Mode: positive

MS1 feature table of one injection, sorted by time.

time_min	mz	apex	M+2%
18.01	277.856	6.1e1	-
18.01	301.859	5.2e1	-
18.01	725.526	2.7e1	-
18.01	119.963	2.6e1	-
18.02	596.628	3.4e1	-
18.03	385.826	4.3e1	-
18.03	630.602	3.8e1	-
18.03	422.771	3.1e1	-
18.03	636.584	2.6e1	-
18.03	706.528	2.5e1	-
18.04	405.750	6.6e1	-
18.04	285.888	6.1e1	-
18.04	488.716	4.5e1	-
18.04	546.661	4.2e1	-
18.04	398.757	3.8e1	-
18.04	377.828	3.2e1	-
18.04	758.499	3.0e1	-
18.04	516.684	2.6e1	-
18.04	698.525	2.6e1	-
18.04	569.632	2.4e1	-
18.04	629.588	2.3e1	-
18.05	437.739	4.1e1	-
18.05	668.542	3.2e1	-
18.05	362.756	2.8e1	-
18.05	713.524	2.6e1	-
18.05	567.636	2.5e1	-
18.05	154.996	5.2e1	-
18.05	675.558	2.7e1	-
18.06	402.747	7.9e1	-
18.06	288.881	4.7e1	-
18.06	397.743	3.5e1	-
18.06	504.679	3.4e1	-
18.06	577.609	3.3e1	-
18.06	616.587	3.1e1	-
18.06	658.565	2.8e1	-
18.06	617.600	2.6e1	-
18.06	680.561	2.5e1	-
18.06	744.501	2.3e1	-
18.07	294.873	6.6e1	-
18.07	445.754	5.2e1	-
18.07	480.688	5.0e1	-
18.07	126.963	3.8e1	-
18.07	276.853	3.2e1	-
18.07	100.961	3.1e1	-
18.07	634.586	2.8e1	-
18.07	554.651	2.4e1	-
18.08	404.750	6.5e1	-
18.08	299.869	5.4e1	-
18.08	377.833	3.6e1	-
18.08	516.663	2.9e1	-
18.09	302.861	8.3e1	-
18.09	301.854	6.2e1	-
18.09	441.758	4.1e1	-
18.09	281.848	3.6e1	-
18.09	665.558	3.1e1	-
18.09	643.575	3.1e1	-
18.09	502.670	3.0e1	-
18.09	100.957	2.8e1	-
18.10	298.863	9.4e1	-
18.10	399.744	7.1e1	-
18.10	406.754	5.2e1	-
18.10	521.665	3.5e1	-
18.10	270.862	3.3e1	-
18.10	686.547	3.2e1	-
18.10	476.678	3.1e1	-
18.10	638.596	2.9e1	-
18.10	677.553	2.9e1	-
18.10	670.568	2.9e1	-
18.10	788.479	2.7e1	-
18.10	735.503	2.7e1	-
18.10	401.744	7.3e1	-
18.10	444.762	4.7e1	-
18.10	398.743	4.2e1	-
18.10	446.758	4.1e1	-
18.10	659.575	3.8e1	-
18.10	543.643	3.6e1	-
18.10	343.810	3.2e1	-
18.10	503.674	3.1e1	-
18.10	552.644	2.8e1	-
18.10	418.769	2.7e1	-
18.10	674.542	2.5e1	-
18.10	828.430	2.4e1	-
18.11	405.744	7.0e1	-
18.11	478.682	4.5e1	-
18.11	546.639	4.3e1	-
18.11	597.633	3.4e1	-
18.11	605.627	3.1e1	-
18.11	662.562	2.8e1	-
18.11	712.523	2.8e1	-
18.11	411.746	2.8e1	-
18.11	431.736	2.4e1	-
18.11	653.548	2.4e1	-
18.12	384.830	8.8e1	-
18.12	445.763	4.3e1	-
18.12	679.558	3.4e1	-
18.12	694.542	3.2e1	-
18.12	155.967	3.0e1	-
18.12	514.673	2.8e1	-
18.12	709.539	2.7e1	-
18.12	787.477	2.6e1	-
